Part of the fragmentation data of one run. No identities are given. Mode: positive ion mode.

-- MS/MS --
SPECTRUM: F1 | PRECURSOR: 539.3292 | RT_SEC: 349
81.072 <6.5>
87.042 <6.5>
89.061 <9.6>
95.087 <7.1>
99.036 <6.3>
126.046 <5.8>
133.081 <8.6>
137.098 <6.3>
141.099 <5.7>
208.063 <6.5>
227.101 <7.3>
227.129 <7.3>
245.215 <6.8>
263.240 <9.9>
283.116 <6.2>
307.267 <21.4>
307.307 <6.3>
308.260 <9.6>
309.274 <5.5>
311.234 <10.9>
321.154 <9.2>
403.208 <6.6>
435.183 <7.0>
443.282 <5.8>
445.242 <8.6>
497.201 <6.5>
503.360 <5.7>
519.346 <5.8>
523.327 <8.8>
527.790 <5.3>
536.321 <31.3>
536.812 <8.6>
537.259 <5.5>
537.315 <36.8>
537.818 <8.6>
539.329 <100.0>

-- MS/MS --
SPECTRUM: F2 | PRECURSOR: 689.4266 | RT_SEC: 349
79.055 <22.0>
89.060 <22.0>
109.100 <37.3>
133.087 <42.9>
181.098 <21.5>
187.153 <23.2>
191.103 <28.8>
227.169 <27.7>
229.170 <28.2>
234.104 <26.0>
245.139 <52.5>
266.143 <22.0>
277.233 <22.0>
303.109 <22.6>
307.263 <28.2>
311.183 <23.2>
323.255 <41.2>
382.236 <21.5>
387.265 <26.0>
437.297 <21.5>
481.304 <22.0>
483.315 <53.1>
503.296 <28.8>
606.424 <21.5>
651.386 <26.6>
653.410 <32.8>
657.423 <21.5>
673.436 <30.5>
673.912 <31.6>
680.918 <22.6>
686.381 <66.7>
686.423 <42.9>
686.521 <21.5>
686.896 <35.0>
687.400 <83.6>
689.432 <100.0>

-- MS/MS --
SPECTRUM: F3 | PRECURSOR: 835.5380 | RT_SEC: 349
89.059 <3.4>
97.091 <3.6>
133.095 <3.1>
177.115 <3.5>
185.108 <3.0>
189.109 <2.6>
199.127 <2.6>
199.148 <2.6>
215.128 <3.4>
266.205 <3.0>
307.266 <5.2>
308.270 <3.2>
313.280 <3.2>
467.204 <3.4>
539.837 <2.7>
591.364 <3.3>
598.973 <2.7>
640.703 <2.9>
662.859 <2.6>
715.728 <2.7>
716.411 <2.6>
737.494 <8.1>
738.526 <2.6>
764.142 <2.9>
802.472 <3.3>
808.818 <2.7>
818.005 <3.3>
828.228 <2.9>
831.494 <10.9>
831.572 <3.5>
831.986 <3.4>
832.490 <17.9>
832.801 <2.8>
833.489 <10.2>
833.964 <3.8>
835.539 <100.0>

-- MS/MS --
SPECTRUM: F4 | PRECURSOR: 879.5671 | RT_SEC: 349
133.085 <4.1>
141.069 <2.7>
145.097 <2.3>
161.105 <2.7>
174.106 <2.3>
189.111 <3.1>
215.127 <4.5>
257.136 <2.8>
259.176 <2.8>
282.133 <2.5>
288.139 <2.5>
307.265 <6.2>
340.670 <2.4>
347.190 <2.3>
392.211 <2.3>
419.270 <2.5>
481.214 <2.5>
507.258 <3.1>
555.333 <2.5>
563.335 <2.8>
581.309 <5.4>
622.355 <3.1>
651.351 <2.7>
662.810 <2.3>
667.886 <2.3>
770.971 <2.4>
781.534 <5.4>
782.541 <2.4>
875.483 <8.2>
875.541 <8.5>
876.027 <2.6>
876.433 <3.6>
876.521 <8.8>
877.538 <15.0>
877.615 <3.7>
879.560 <100.0>

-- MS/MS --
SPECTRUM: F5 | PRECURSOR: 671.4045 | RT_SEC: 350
95.085 <8.2>
124.998 <5.5>
133.090 <7.0>
143.101 <4.6>
147.106 <4.7>
151.075 <5.4>
199.126 <4.8>
201.048 <4.7>
215.131 <4.8>
223.106 <5.1>
235.120 <5.0>
255.167 <7.5>
265.249 <5.1>
307.264 <25.8>
308.281 <7.1>
309.221 <6.7>
313.146 <4.7>
313.184 <6.5>
377.233 <4.8>
443.205 <5.0>
451.320 <7.0>
485.335 <5.0>
503.138 <4.6>
520.295 <6.9>
525.322 <5.5>
634.370 <5.8>
651.412 <5.8>
652.955 <5.6>
655.891 <6.2>
656.432 <5.0>
661.341 <5.8>
667.870 <7.4>
668.392 <17.9>
668.923 <5.1>
669.406 <22.0>
671.412 <100.0>

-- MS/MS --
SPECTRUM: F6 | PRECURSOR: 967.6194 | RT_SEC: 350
89.060 <2.0>
123.048 <1.7>
177.112 <3.0>
249.117 <1.7>
259.130 <1.8>
289.255 <2.1>
307.268 <1.9>
308.264 <2.5>
339.262 <1.9>
371.257 <2.0>
374.157 <1.8>
511.304 <1.8>
600.248 <1.7>
641.270 <1.8>
645.373 <1.5>
669.360 <3.2>
717.449 <1.9>
741.380 <1.7>
747.408 <1.7>
792.174 <1.8>
869.533 <1.6>
869.591 <3.1>
870.585 <2.0>
928.638 <2.1>
932.539 <1.6>
933.510 <1.8>
956.046 <1.5>
963.535 <2.1>
963.594 <6.0>
963.671 <3.8>
964.567 <3.0>
964.677 <1.9>
965.498 <2.2>
965.602 <12.2>
966.118 <1.8>
967.618 <100.0>

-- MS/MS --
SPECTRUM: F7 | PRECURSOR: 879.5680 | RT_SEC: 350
89.061 <5.2>
125.087 <2.6>
127.103 <2.0>
139.113 <2.3>
199.132 <3.1>
215.129 <2.5>
233.158 <2.1>
254.156 <3.3>
263.245 <2.6>
279.199 <2.2>
307.223 <3.6>
307.272 <2.0>
323.268 <3.1>
355.210 <2.0>
360.181 <2.2>
365.223 <2.2>
393.668 <2.0>
431.262 <2.4>
478.314 <2.1>
606.384 <2.8>
679.909 <2.1>
781.528 <5.8>
844.515 <2.2>
863.484 <2.8>
875.552 <3.5>
875.602 <2.6>
876.000 <5.6>
876.545 <3.8>
876.588 <3.4>
876.730 <2.1>
876.999 <4.1>
877.459 <8.9>
877.546 <11.4>
877.973 <4.7>
878.053 <2.2>
879.565 <100.0>

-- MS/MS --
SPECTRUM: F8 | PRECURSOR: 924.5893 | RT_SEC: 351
101.070 <4.3>
133.083 <6.6>
167.105 <4.1>
194.105 <3.8>
209.108 <4.0>
252.172 <3.8>
267.158 <3.8>
321.233 <4.9>
335.206 <4.7>
339.276 <6.1>
360.243 <5.4>
399.211 <5.4>
437.729 <4.8>
438.392 <4.0>
477.288 <4.3>
521.307 <4.8>
625.341 <4.4>
629.750 <4.1>
680.397 <4.7>
749.759 <4.9>
825.610 <4.9>
827.573 <7.2>
836.939 <4.1>
887.498 <4.1>
920.533 <5.0>
920.587 <5.5>
920.660 <6.6>
921.194 <4.8>
921.500 <13.9>
921.571 <37.2>
922.007 <20.4>
922.473 <7.0>
922.588 <15.5>
922.643 <5.8>
923.010 <7.2>
924.590 <100.0>

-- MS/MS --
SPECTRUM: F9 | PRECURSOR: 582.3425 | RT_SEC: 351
89.061 <22.8>
99.043 <21.8>
101.060 <21.3>
112.080 <16.7>
133.087 <17.3>
137.097 <18.3>
163.126 <21.3>
175.097 <23.9>
175.138 <22.3>
194.124 <15.7>
211.090 <29.4>
212.148 <20.3>
215.131 <16.7>
231.194 <17.3>
307.264 <100.0>
319.151 <19.3>
319.203 <15.7>
323.262 <34.5>
325.289 <16.7>
353.283 <19.8>
380.730 <19.3>
387.202 <16.7>
419.280 <19.3>
426.160 <17.3>
432.194 <16.2>
432.749 <21.8>
495.027 <15.7>
534.337 <19.8>
547.411 <16.7>
563.364 <15.7>
569.394 <16.2>
579.349 <46.7>
579.400 <27.9>
579.839 <37.0>
580.348 <75.1>
580.841 <36.5>

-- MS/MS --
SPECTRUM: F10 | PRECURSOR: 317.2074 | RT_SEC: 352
91.056 <6.3>
111.080 <6.6>
124.121 <4.6>
129.052 <4.9>
137.130 <6.6>
143.087 <7.5>
149.061 <4.9>
167.066 <6.3>
199.151 <6.3>
203.183 <8.0>
216.167 <8.9>
221.219 <5.4>
223.099 <5.7>
236.989 <4.6>
239.242 <6.0>
251.105 <8.9>
252.088 <7.5>
253.058 <5.4>
254.249 <8.3>
255.107 <6.0>
255.149 <7.7>
258.053 <6.3>
259.135 <6.9>
272.148 <5.7>
273.230 <5.7>
275.077 <4.6>
278.229 <8.9>
290.299 <8.9>
297.222 <5.7>
298.235 <5.4>
315.194 <10.6>
317.212 <100.0>

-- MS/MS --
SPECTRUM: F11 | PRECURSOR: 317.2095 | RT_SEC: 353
83.086 <6.0>
85.112 <6.0>
97.062 <6.0>
119.082 <5.3>
123.122 <6.5>
133.027 <6.0>
133.090 <5.8>
169.197 <10.3>
191.020 <8.8>
199.138 <5.0>
223.194 <7.5>
225.194 <6.8>
241.073 <6.3>
253.108 <9.3>
255.168 <4.5>
263.202 <4.0>
270.257 <6.8>
291.099 <5.0>
294.122 <5.0>
297.154 <6.5>
297.682 <6.3>
299.199 <5.3>
315.214 <8.3>
315.669 <7.0>
317.212 <100.0>

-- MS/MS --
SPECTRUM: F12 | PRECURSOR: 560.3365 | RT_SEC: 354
89.061 <15.9>
109.102 <16.8>
119.087 <10.3>
125.058 <7.3>
133.088 <13.4>
139.097 <8.6>
143.105 <8.4>
147.116 <9.2>
183.137 <9.9>
189.109 <10.5>
197.103 <8.0>
207.064 <10.1>
227.126 <7.8>
229.219 <7.6>
245.225 <12.6>
267.166 <11.7>
280.224 <9.4>
293.199 <8.6>
303.215 <9.4>
307.263 <17.6>
308.268 <8.0>
323.262 <20.1>
324.270 <7.1>
325.236 <10.7>
357.234 <11.7>
401.010 <7.1>
405.379 <7.1>
527.322 <8.2>
527.819 <8.4>
549.853 <8.4>
557.325 <27.5>
557.373 <25.8>
558.330 <17.8>
558.406 <8.0>
558.655 <7.1>
560.339 <100.0>

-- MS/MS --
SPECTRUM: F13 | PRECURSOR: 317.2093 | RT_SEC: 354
83.048 <6.0>
128.988 <8.3>
133.084 <10.7>
147.083 <6.0>
150.126 <8.3>
167.171 <6.3>
171.015 <9.0>
171.117 <16.3>
173.013 <7.7>
177.047 <6.0>
217.196 <8.0>
231.178 <7.0>
241.120 <6.7>
254.239 <6.7>
255.126 <9.3>
258.171 <9.3>
283.133 <6.7>
291.116 <5.7>
297.171 <8.0>
306.191 <6.0>
310.178 <5.7>
315.214 <10.0>
317.211 <100.0>

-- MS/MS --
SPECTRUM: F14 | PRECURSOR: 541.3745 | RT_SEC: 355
89.061 <6.0>
133.085 <9.6>
147.083 <2.0>
153.131 <2.0>
171.098 <2.2>
177.074 <2.7>
177.120 <2.9>
189.113 <2.3>
190.165 <2.0>
201.116 <2.2>
245.140 <3.0>
249.093 <2.2>
274.191 <1.9>
279.235 <2.0>
293.214 <2.5>
301.212 <2.9>
307.263 <9.3>
323.255 <8.0>
357.227 <3.4>
361.747 <1.9>
367.205 <2.3>
395.221 <2.3>
439.807 <2.2>
454.781 <2.4>
487.293 <2.1>
490.814 <2.8>
495.210 <2.1>
523.328 <3.6>
525.304 <2.7>
532.268 <2.2>
537.342 <2.8>
538.325 <20.9>
538.819 <19.4>
539.321 <28.1>
539.823 <5.4>
541.372 <100.0>

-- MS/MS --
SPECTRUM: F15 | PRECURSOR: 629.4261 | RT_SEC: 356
89.061 <9.0>
107.085 <4.1>
109.093 <2.8>
123.121 <3.0>
161.131 <2.9>
177.108 <5.4>
189.119 <4.4>
195.112 <4.7>
207.052 <4.3>
215.139 <3.7>
217.121 <2.8>
279.228 <6.6>
293.209 <4.2>
317.202 <4.7>
319.203 <3.0>
323.258 <11.6>
324.269 <2.9>
325.277 <3.9>
333.178 <3.9>
443.325 <3.4>
453.239 <3.1>
473.225 <2.9>
561.279 <3.6>
566.357 <2.9>
593.372 <3.1>
610.887 <3.5>
611.389 <3.5>
620.390 <3.3>
625.138 <2.9>
625.884 <3.3>
626.377 <62.7>
626.879 <44.8>
627.297 <2.9>
627.381 <26.6>
627.873 <9.3>
629.423 <100.0>

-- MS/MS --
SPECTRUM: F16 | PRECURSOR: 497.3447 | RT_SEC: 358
89.060 <3.4>
109.100 <4.6>
124.999 <1.8>
127.076 <1.9>
131.078 <2.0>
140.106 <2.0>
165.125 <2.3>
177.111 <3.5>
184.072 <9.7>
189.176 <1.7>
193.143 <1.5>
227.200 <6.0>
271.087 <2.2>
277.213 <2.6>
279.231 <3.4>
306.205 <2.2>
307.263 <3.5>
315.187 <1.6>
323.248 <3.3>
324.263 <1.9>
325.212 <2.2>
355.662 <1.6>
382.273 <2.9>
397.178 <1.6>
408.273 <1.8>
422.689 <1.6>
432.091 <1.8>
446.286 <2.6>
479.341 <2.4>
493.319 <1.6>
494.295 <10.1>
494.796 <4.8>
495.295 <11.8>
495.347 <19.7>
495.788 <5.8>
497.346 <100.0>

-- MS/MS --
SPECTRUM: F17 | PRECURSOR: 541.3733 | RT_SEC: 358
89.057 <2.8>
97.099 <3.2>
105.070 <3.2>
123.116 <2.6>
133.087 <4.5>
153.086 <2.9>
177.111 <3.5>
183.136 <3.1>
192.138 <2.6>
201.151 <2.6>
213.110 <3.9>
227.128 <5.6>
227.198 <5.0>
259.157 <2.5>
276.202 <2.8>
284.095 <2.3>
288.739 <2.6>
307.272 <3.3>
323.251 <5.5>
324.261 <2.8>
337.236 <2.4>
371.239 <4.1>
383.202 <5.5>
387.221 <2.4>
396.221 <2.3>
401.217 <3.1>
441.770 <2.8>
510.326 <3.0>
527.310 <5.1>
527.372 <2.7>
533.801 <2.3>
538.326 <15.1>
538.823 <20.7>
539.335 <28.0>
539.824 <7.7>
541.371 <100.0>

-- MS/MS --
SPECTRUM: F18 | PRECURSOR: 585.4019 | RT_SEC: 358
89.061 <6.0>
135.118 <4.0>
154.131 <2.4>
161.097 <2.4>
163.115 <2.5>
171.104 <3.7>
187.127 <2.6>
189.118 <3.1>
202.115 <2.3>
227.208 <7.3>
229.211 <2.4>
233.142 <3.5>
263.157 <3.4>
279.231 <2.8>
307.266 <5.7>
317.209 <2.4>
323.254 <5.5>
324.245 <2.6>
337.212 <2.2>
342.134 <2.3>
346.200 <2.2>
371.258 <3.4>
414.279 <2.8>
425.263 <3.2>
487.313 <2.6>
508.325 <2.5>
526.287 <2.9>
533.266 <2.8>
542.356 <2.8>
564.243 <2.4>
582.349 <54.1>
582.849 <30.1>
583.283 <3.1>
583.355 <34.3>
583.845 <17.2>
585.397 <100.0>

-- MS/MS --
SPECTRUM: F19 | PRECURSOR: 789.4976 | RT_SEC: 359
119.085 <4.5>
133.087 <6.0>
165.128 <5.9>
179.133 <4.9>
189.043 <7.5>
189.117 <4.9>
199.129 <5.6>
227.127 <5.7>
227.207 <6.8>
234.133 <4.5>
269.173 <4.6>
275.151 <4.5>
304.154 <5.3>
305.245 <5.6>
314.223 <5.2>
323.261 <11.5>
359.214 <6.0>
399.232 <6.6>
455.205 <4.8>
561.297 <4.8>
603.536 <5.5>
617.367 <5.1>
700.415 <4.8>
710.443 <7.4>
785.496 <5.2>
785.956 <8.2>
786.471 <11.2>
786.520 <5.9>
786.684 <5.1>
786.963 <18.3>
787.047 <4.9>
787.096 <4.6>
787.456 <16.3>
787.488 <17.5>
787.960 <9.8>
789.494 <100.0>

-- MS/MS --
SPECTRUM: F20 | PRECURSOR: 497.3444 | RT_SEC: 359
81.070 <3.3>
113.060 <2.2>
123.042 <2.8>
133.087 <4.0>
147.118 <3.6>
162.137 <2.2>
177.090 <2.7>
177.111 <2.8>
184.073 <12.6>
184.122 <1.8>
189.115 <2.6>
209.085 <4.0>
211.182 <2.0>
227.199 <4.9>
251.075 <1.9>
257.221 <3.6>
279.234 <2.2>
323.260 <3.7>
325.161 <1.9>
337.266 <1.9>
341.205 <2.2>
353.241 <1.9>
375.195 <2.1>
395.314 <2.1>
409.137 <1.9>
414.771 <2.1>
428.188 <2.2>
433.186 <2.3>
479.322 <2.3>
494.292 <9.3>
494.816 <6.8>
495.287 <20.9>
495.337 <12.1>
495.786 <4.3>
495.826 <2.2>
497.346 <100.0>

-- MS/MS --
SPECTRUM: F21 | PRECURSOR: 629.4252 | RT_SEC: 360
133.088 <6.1>
153.091 <2.3>
166.125 <2.4>
168.105 <2.8>
184.075 <3.4>
186.093 <2.2>
197.135 <2.7>
199.134 <2.9>
199.160 <2.1>
209.136 <2.9>
211.125 <2.3>
215.157 <2.4>
225.121 <3.1>
233.135 <2.6>
254.108 <2.5>
307.255 <4.2>
320.130 <2.3>
321.140 <2.1>
321.244 <2.2>
323.257 <2.7>
331.180 <2.9>
334.175 <2.2>
341.228 <2.2>
346.219 <3.7>
407.234 <2.3>
423.282 <2.3>
429.275 <2.2>
433.220 <2.2>
449.230 <2.2>
494.333 <2.7>
609.353 <3.2>
626.319 <4.1>
626.375 <31.5>
626.875 <21.2>
627.381 <23.4>
629.421 <100.0>

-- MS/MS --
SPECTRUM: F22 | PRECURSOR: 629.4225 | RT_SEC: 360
87.044 <1.4>
89.061 <2.3>
119.086 <1.7>
133.087 <3.3>
137.134 <1.4>
175.096 <1.3>
177.115 <3.0>
187.139 <1.4>
193.088 <1.5>
215.131 <1.4>
215.178 <1.7>
219.137 <1.3>
227.157 <1.8>
243.158 <1.4>
261.226 <1.6>
269.153 <1.6>
279.190 <1.4>
323.254 <3.6>
351.182 <1.4>
355.297 <1.3>
368.151 <1.5>
403.241 <1.5>
417.252 <1.7>
423.301 <1.6>
447.384 <1.4>
609.406 <1.8>
611.339 <1.5>
612.382 <1.6>
621.388 <1.4>
626.374 <32.5>
626.814 <1.5>
626.878 <11.5>
627.302 <2.5>
627.377 <18.7>
627.881 <4.8>
629.420 <100.0>

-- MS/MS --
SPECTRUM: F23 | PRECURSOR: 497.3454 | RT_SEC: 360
85.066 <1.4>
109.102 <1.4>
114.958 <1.2>
121.100 <3.4>
145.104 <2.8>
161.100 <1.4>
161.133 <1.7>
184.077 <7.8>
199.091 <2.4>
211.167 <1.2>
217.093 <1.2>
227.136 <1.2>
227.199 <4.0>
239.168 <1.5>
241.136 <1.2>
253.027 <1.2>
263.240 <1.2>
267.149 <1.2>
271.167 <1.3>
287.181 <1.6>
304.168 <1.6>
307.270 <5.2>
309.108 <1.2>
309.229 <1.2>
321.241 <1.2>
350.199 <2.1>
406.206 <1.3>
470.015 <1.7>
478.324 <1.3>
482.324 <1.5>
494.296 <7.6>
494.796 <6.7>
495.289 <12.9>
495.338 <12.4>
495.787 <6.8>
497.346 <100.0>

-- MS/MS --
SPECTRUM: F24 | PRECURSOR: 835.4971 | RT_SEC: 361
156.114 <3.8>
160.117 <3.6>
163.115 <4.6>
177.115 <6.2>
191.105 <4.0>
199.133 <5.7>
250.144 <3.5>
291.191 <3.5>
307.244 <3.7>
362.250 <3.5>
376.167 <4.8>
394.241 <3.9>
422.234 <4.2>
423.282 <3.5>
465.335 <4.9>
537.295 <4.5>
541.294 <4.4>
569.244 <4.3>
588.370 <3.7>
632.433 <5.4>
635.332 <4.7>
781.458 <3.9>
811.675 <4.9>
815.564 <4.7>
817.490 <4.0>
831.483 <11.7>
831.559 <5.8>
831.807 <4.6>
831.969 <3.9>
832.500 <10.9>
832.594 <6.2>
832.943 <5.7>
832.991 <4.2>
833.521 <100.0>
833.878 <3.8>
835.502 <93.1>

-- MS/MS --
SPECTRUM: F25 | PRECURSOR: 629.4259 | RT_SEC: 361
83.086 <2.5>
121.102 <2.1>
133.084 <4.5>
135.083 <1.7>
137.134 <1.8>
215.126 <3.4>
221.139 <1.8>
227.196 <1.7>
239.164 <2.5>
249.170 <1.6>
259.179 <1.6>
263.169 <1.6>
286.237 <1.6>
287.107 <1.7>
291.132 <1.7>
293.212 <2.8>
299.193 <1.8>
307.263 <6.4>
308.267 <2.8>
317.213 <2.0>
373.277 <1.9>
436.215 <1.7>
442.300 <1.8>
453.308 <1.9>
501.285 <1.9>
522.224 <1.7>
609.424 <2.4>
611.356 <1.8>
621.382 <2.2>
625.387 <1.7>
625.901 <1.7>
626.374 <13.8>
626.873 <12.3>
627.381 <17.8>
627.856 <5.9>
629.421 <100.0>

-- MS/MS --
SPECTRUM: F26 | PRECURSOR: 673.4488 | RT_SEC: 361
89.059 <7.6>
114.101 <2.8>
121.102 <3.1>
133.088 <10.7>
135.078 <4.2>
137.135 <2.5>
165.090 <3.1>
167.129 <2.5>
169.115 <3.6>
177.109 <4.5>
181.115 <2.9>
189.112 <3.1>
197.119 <4.1>
215.128 <4.6>
230.153 <2.6>
257.159 <3.7>
278.193 <2.5>
307.261 <5.6>
376.206 <2.5>
449.297 <3.2>
455.335 <2.9>
467.319 <8.9>
479.270 <2.5>
483.309 <3.5>
485.321 <6.6>
589.814 <3.5>
643.932 <3.0>
652.394 <2.6>
653.423 <3.8>
655.398 <5.3>
670.408 <13.1>
670.542 <3.5>
670.894 <6.9>
671.407 <25.0>
671.901 <4.2>
673.450 <100.0>

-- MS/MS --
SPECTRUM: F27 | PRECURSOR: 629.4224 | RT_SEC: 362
89.062 <3.5>
133.089 <2.6>
149.139 <1.9>
177.103 <1.7>
184.119 <1.7>
198.138 <1.9>
199.096 <2.3>
199.134 <2.9>
242.281 <1.8>
259.166 <1.9>
279.149 <1.8>
287.042 <1.9>
305.158 <2.0>
307.261 <4.2>
323.211 <1.8>
323.258 <2.4>
325.283 <2.1>
347.297 <1.7>
353.203 <2.9>
401.230 <2.1>
425.288 <2.1>
436.940 <1.7>
512.307 <1.9>
599.372 <1.8>
608.392 <1.7>
610.409 <1.8>
610.450 <2.4>
611.392 <2.2>
613.396 <2.3>
625.890 <1.9>
626.373 <8.7>
626.875 <4.4>
627.304 <2.9>
627.391 <14.6>
627.880 <2.9>
629.423 <100.0>

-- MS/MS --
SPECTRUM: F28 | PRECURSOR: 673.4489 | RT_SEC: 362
87.045 <2.5>
133.083 <4.2>
147.115 <2.5>
149.093 <2.1>
151.105 <2.4>
173.129 <2.3>
177.114 <3.2>
207.139 <2.5>
215.124 <3.5>
235.168 <2.0>
307.265 <4.8>
309.271 <3.1>
310.273 <2.6>
323.257 <3.3>
337.200 <2.6>
375.197 <4.7>
387.249 <2.8>
453.244 <2.3>
459.232 <2.5>
467.308 <3.6>
483.313 <2.5>
485.309 <3.5>
501.324 <2.2>
587.361 <2.0>
623.570 <2.1>
627.408 <2.4>
637.431 <3.6>
640.447 <3.2>
669.434 <3.0>
670.390 <6.5>
670.903 <8.4>
671.233 <2.1>
671.412 <13.7>
671.515 <2.1>
671.902 <2.3>
673.448 <100.0>

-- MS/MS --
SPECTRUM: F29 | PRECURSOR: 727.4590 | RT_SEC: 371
89.056 <2.6>
123.079 <1.9>
133.088 <3.6>
167.128 <1.6>
184.075 <4.0>
187.130 <1.7>
213.113 <1.5>
215.135 <2.6>
227.128 <3.3>
227.202 <2.6>
232.126 <1.9>
251.140 <1.6>
289.200 <2.0>
293.208 <1.7>
295.182 <1.8>
307.185 <1.6>
307.260 <4.4>
308.266 <2.3>
325.273 <2.8>
334.260 <1.4>
401.218 <1.5>
415.252 <1.7>
531.060 <1.6>
541.334 <1.5>
573.332 <1.9>
598.309 <1.5>
609.810 <1.5>
641.348 <3.9>
668.392 <1.7>
681.441 <1.5>
717.073 <1.5>
724.444 <5.0>
724.538 <2.1>
724.956 <3.9>
725.445 <12.7>
727.459 <100.0>

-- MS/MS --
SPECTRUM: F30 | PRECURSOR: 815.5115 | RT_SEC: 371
133.086 <2.7>
155.146 <1.8>
183.104 <1.8>
193.151 <1.6>
215.131 <2.5>
225.149 <2.4>
227.125 <1.6>
263.126 <1.9>
283.164 <1.6>
307.261 <2.4>
319.225 <2.8>
323.257 <2.3>
325.265 <2.4>
347.160 <1.9>
465.312 <2.2>
476.216 <1.6>
515.259 <1.6>
517.318 <1.9>
602.383 <2.3>
645.285 <1.8>
727.313 <1.6>
729.406 <2.7>
757.343 <1.6>
804.911 <1.9>
811.444 <4.5>
811.487 <3.7>
811.560 <2.9>
811.942 <3.0>
812.485 <3.8>
812.570 <1.8>
812.987 <3.0>
813.401 <1.8>
813.485 <5.9>
813.521 <7.7>
814.003 <3.4>
815.509 <100.0>

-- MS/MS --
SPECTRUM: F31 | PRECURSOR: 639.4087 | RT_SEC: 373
89.058 <1.5>
101.059 <0.8>
133.087 <1.9>
137.132 <0.8>
177.108 <2.5>
184.073 <1.5>
199.130 <1.1>
201.105 <0.7>
215.126 <1.6>
271.150 <0.7>
283.174 <0.8>
292.207 <0.7>
293.210 <0.7>
297.251 <0.8>
307.262 <2.2>
323.253 <1.2>
325.278 <1.3>
347.175 <0.7>
375.200 <0.7>
435.320 <0.7>
451.316 <1.1>
452.323 <0.7>
455.348 <0.8>
465.254 <0.7>
513.269 <0.8>
553.291 <2.5>
554.298 <1.1>
605.871 <0.9>
619.412 <0.9>
619.456 <1.1>
636.360 <0.8>
636.415 <1.4>
636.454 <1.4>
636.864 <0.7>
637.395 <2.4>
639.407 <100.0>

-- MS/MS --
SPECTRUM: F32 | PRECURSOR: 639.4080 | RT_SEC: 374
89.063 <1.4>
127.036 <0.8>
133.083 <1.6>
147.118 <0.9>
159.077 <0.8>
171.100 <0.8>
175.103 <1.0>
177.113 <1.3>
184.075 <1.5>
188.100 <1.0>
189.111 <0.8>
199.094 <0.9>
215.128 <2.9>
227.122 <0.8>
265.165 <0.9>
287.154 <0.9>
307.262 <4.0>
308.267 <0.9>
327.193 <0.8>
453.291 <0.9>
553.307 <1.7>
560.338 <0.8>
619.399 <0.9>
621.395 <0.8>
625.416 <1.3>
627.873 <0.8>
629.370 <0.9>
636.335 <1.9>
636.407 <1.0>
636.433 <1.0>
636.468 <1.0>
636.840 <1.0>
636.896 <1.2>
637.394 <4.7>
637.868 <1.6>
639.408 <100.0>

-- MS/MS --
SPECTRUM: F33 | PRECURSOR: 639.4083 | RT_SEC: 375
85.103 <1.5>
89.062 <1.7>
133.083 <2.0>
155.108 <1.5>
165.128 <1.6>
167.118 <1.4>
177.119 <3.7>
184.077 <1.2>
197.132 <1.4>
215.132 <3.0>
217.188 <1.4>
253.147 <1.9>
271.150 <1.5>
276.162 <1.2>
283.179 <1.8>
287.150 <1.5>
307.261 <3.9>
308.270 <1.5>
309.191 <1.3>
325.278 <1.4>
388.281 <1.3>
403.247 <1.2>
443.355 <1.3>
461.363 <1.3>
553.308 <2.6>
621.422 <1.6>
625.461 <1.2>
635.892 <1.7>
636.342 <3.1>
636.402 <4.0>
636.443 <2.2>
636.909 <1.5>
637.165 <1.3>
637.397 <3.9>
637.890 <1.7>
639.409 <100.0>

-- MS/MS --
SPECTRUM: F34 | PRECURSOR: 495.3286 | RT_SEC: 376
89.059 <2.2>
104.105 <4.8>
105.066 <1.2>
123.079 <3.1>
125.001 <2.5>
133.089 <3.4>
135.112 <2.0>
155.109 <2.3>
171.102 <1.3>
171.177 <1.4>
177.108 <1.5>
179.174 <1.4>
184.072 <7.7>
187.137 <1.4>
193.113 <1.8>
204.097 <1.3>
241.215 <1.7>
255.133 <1.6>
263.248 <1.6>
271.159 <1.4>
277.099 <1.2>
305.220 <1.9>
307.262 <1.7>
325.268 <1.9>
372.302 <1.4>
381.082 <1.4>
425.219 <1.3>
456.196 <1.3>
469.232 <1.2>
481.329 <1.6>
484.541 <2.0>
492.299 <2.6>
492.793 <4.3>
493.258 <1.4>
493.321 <7.1>
495.329 <100.0>

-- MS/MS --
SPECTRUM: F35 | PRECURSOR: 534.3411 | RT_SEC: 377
85.102 <3.5>
89.061 <13.5>
97.024 <2.0>
99.116 <1.8>
133.087 <12.7>
134.099 <2.2>
135.104 <1.9>
155.099 <8.5>
164.103 <2.2>
169.191 <2.3>
177.110 <6.4>
187.059 <2.1>
199.126 <6.8>
210.120 <2.7>
221.132 <3.8>
227.127 <3.2>
232.129 <2.8>
233.067 <2.5>
254.142 <3.8>
257.253 <4.0>
276.161 <2.0>
316.228 <2.3>
323.255 <4.9>
339.167 <2.2>
375.278 <1.9>
439.239 <2.5>
440.902 <1.7>
517.374 <2.2>
523.325 <3.6>
523.346 <4.0>
523.855 <4.8>
531.321 <5.1>
531.383 <11.5>
531.850 <7.4>
532.377 <7.6>
534.338 <100.0>

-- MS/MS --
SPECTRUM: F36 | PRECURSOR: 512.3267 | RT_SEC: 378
80.054 <1.6>
89.060 <12.9>
99.116 <2.0>
102.067 <2.4>
111.073 <1.3>
124.080 <1.8>
133.087 <9.1>
134.089 <1.4>
144.078 <1.2>
155.101 <3.0>
166.089 <2.4>
168.110 <1.7>
177.112 <8.9>
185.122 <1.3>
188.105 <2.1>
199.128 <2.0>
207.059 <1.4>
210.117 <2.5>
213.224 <1.3>
221.143 <1.5>
232.126 <2.1>
243.153 <1.5>
254.145 <2.1>
272.196 <1.4>
276.154 <2.8>
327.200 <1.5>
333.186 <1.3>
428.276 <1.3>
493.348 <1.4>
501.325 <1.9>
501.835 <2.9>
509.318 <11.5>
509.816 <5.5>
510.316 <3.6>
510.358 <2.8>
512.324 <100.0>

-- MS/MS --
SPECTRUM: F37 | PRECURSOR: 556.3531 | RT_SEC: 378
83.087 <5.4>
87.049 <1.8>
89.060 <14.4>
97.102 <1.8>
128.115 <2.0>
133.085 <12.5>
138.139 <2.0>
146.094 <3.2>
177.116 <5.5>
188.111 <1.9>
199.129 <2.0>
213.217 <2.5>
232.133 <2.6>
233.067 <2.3>
257.235 <2.2>
272.204 <3.5>
319.228 <2.2>
323.262 <3.9>
371.233 <3.2>
377.225 <2.3>
386.223 <2.0>
407.338 <2.8>
419.223 <2.0>
439.260 <3.1>
461.272 <2.4>
481.283 <1.9>
519.392 <1.9>
525.294 <2.0>
537.392 <2.7>
545.359 <4.3>
545.868 <4.7>
553.340 <27.7>
553.874 <12.7>
554.375 <8.3>
556.350 <100.0>

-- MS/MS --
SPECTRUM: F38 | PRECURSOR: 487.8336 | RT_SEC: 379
85.102 <12.0>
87.042 <14.6>
89.060 <100.0>
124.085 <18.6>
133.083 <56.1>
134.086 <12.4>
144.077 <21.1>
146.097 <11.4>
155.100 <27.2>
166.089 <34.2>
177.115 <34.4>
188.105 <36.5>
189.041 <17.9>
210.117 <32.7>
221.140 <42.0>
232.125 <26.6>
233.071 <11.8>
254.141 <27.4>
276.160 <24.1>
301.282 <11.8>
316.227 <13.7>
371.234 <16.5>
395.225 <20.9>
395.724 <16.9>
419.228 <11.2>
457.805 <15.0>
479.323 <42.4>
479.820 <36.1>
480.315 <11.6>
485.290 <12.2>
485.323 <19.2>

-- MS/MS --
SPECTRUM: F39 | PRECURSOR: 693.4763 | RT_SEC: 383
690.522 <0.8>
693.477 <100.0>

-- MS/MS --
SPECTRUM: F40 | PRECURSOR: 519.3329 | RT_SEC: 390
89.061 <4.4>
517.371 <100.0>
519.334 <28.2>
